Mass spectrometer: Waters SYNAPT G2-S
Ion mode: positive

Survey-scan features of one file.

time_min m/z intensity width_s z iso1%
8.72 268.264 3.9e2 5 - -
8.74 600.468 6.3e3 3 1 31
8.74 311.257 1.0e3 8 1 22
8.74 672.523 1.0e3 7 - -
8.74 571.460 5.3e2 8 1 33
8.74 283.264 3.4e2 22 - -
8.74 659.508 3.1e2 21 - -
8.75 311.255 8.5e2 9 1 26
8.75 465.377 5.8e2 8 - -
8.75 662.445 3.3e2 5 - -
8.77 737.260 1.0e3 4 - -
8.77 506.360 9.4e2 4 - -
8.77 790.588 5.6e2 5 1 47
8.77 547.358 4.7e2 9 - -
8.77 283.174 3.8e2 11 - -
8.77 509.403 3.2e2 14 - -
8.77 618.417 3.0e2 5 - -
8.79 297.240 5.8e3 3 1 15
8.79 424.363 4.1e3 4 - -
8.79 341.266 4.1e3 5 1 22
8.79 151.097 2.3e3 4 - -
8.79 357.240 1.9e3 5 - -
8.79 451.361 1.6e3 9 - -
8.79 195.123 1.4e3 4 - -
8.79 133.086 1.3e3 4 - -
8.79 429.260 9.1e2 3 - -
8.79 177.113 6.7e2 4 - -
8.79 574.396 5.6e2 5 - -
8.79 333.299 5.1e2 8 - -
8.80 171.149 4.3e2 14 - -
8.80 530.367 4.2e2 5 - -
8.82 377.170 1.3e3 7 1 22
8.82 393.143 6.6e2 8 - -
8.82 228.205 3.0e2 10 - -
8.84 270.102 2.0e3 3 - -
8.84 527.436 8.1e2 13 - -
8.84 549.416 7.3e2 8 - -
8.84 571.455 5.4e2 7 - -
8.86 842.583 5.1e2 6 - -
8.87 399.214 5.0e2 18 - -
8.90 429.259 8.2e2 8 - -
8.90 732.514 7.2e2 9 - -
8.90 584.484 7.0e2 4 - -
8.90 304.299 6.7e2 29 1 26
8.90 710.510 6.5e2 8 - -
8.90 798.559 5.9e2 8 - -
8.90 754.527 5.8e2 6 - -
8.90 556.410 5.1e2 11 - -
8.90 506.320 5.0e2 22 - -
8.90 393.240 4.8e2 8 - -
8.90 335.125 4.7e2 26 - -
8.90 908.694 4.2e2 22 - -
8.90 327.101 4.0e2 18 - -
8.90 637.467 3.1e2 7 - -
8.92 710.502 8.6e2 9 - -
8.92 768.542 7.2e2 5 - -
8.92 812.568 5.3e2 6 - -
8.92 666.482 4.1e2 7 - -
8.92 327.097 3.6e2 11 - -
8.92 311.125 3.6e2 12 - -
8.94 730.565 1.2e3 3 1 43
8.94 830.534 3.8e2 13 - -
8.94 425.412 3.1e2 10 - -
8.95 510.391 2.4e3 3 - -
8.95 397.378 1.9e3 4 1 30
8.95 161.060 1.1e3 7 - -
8.95 790.588 9.0e2 5 - -
8.95 680.493 8.7e2 9 1 50
8.95 724.518 8.6e2 5 - -
8.95 834.614 8.6e2 4 - -
8.95 133.064 5.8e2 9 - -
8.95 575.243 3.7e2 22 - -
8.95 409.293 3.0e2 16 - -
8.97 311.255 4.3e3 6 - -
8.97 746.560 1.4e3 3 1 41
8.97 327.229 9.0e2 9 - -
8.97 636.468 6.6e2 9 - -
8.97 365.135 5.5e2 35 - -
8.97 553.371 4.0e2 5 - -
8.97 439.193 3.8e2 20 - -
8.97 592.444 3.3e2 4 - -
8.99 702.536 2.3e3 4 - -
8.99 340.393 1.8e3 4 - -
8.99 638.389 5.8e2 9 - -
8.99 301.075 4.2e2 34 - -
8.99 462.291 3.8e2 23 - -
8.99 812.577 3.8e2 9 - -
8.99 131.064 3.0e2 16 - -
9.00 658.509 2.8e3 4 1 44
9.00 443.217 9.7e2 4 - -
9.00 397.379 4.2e2 15 - -
9.00 703.550 3.3e2 20 - -
9.00 550.420 3.3e2 11 - -
9.02 570.457 5.6e3 4 1 27
9.02 256.263 3.9e3 3 - -
9.02 614.483 2.9e3 5 1 32
9.02 437.287 8.5e2 7 - -
9.02 335.167 4.1e2 24 - -
9.02 453.262 3.6e2 12 - -
9.02 578.653 3.5e2 3 - -
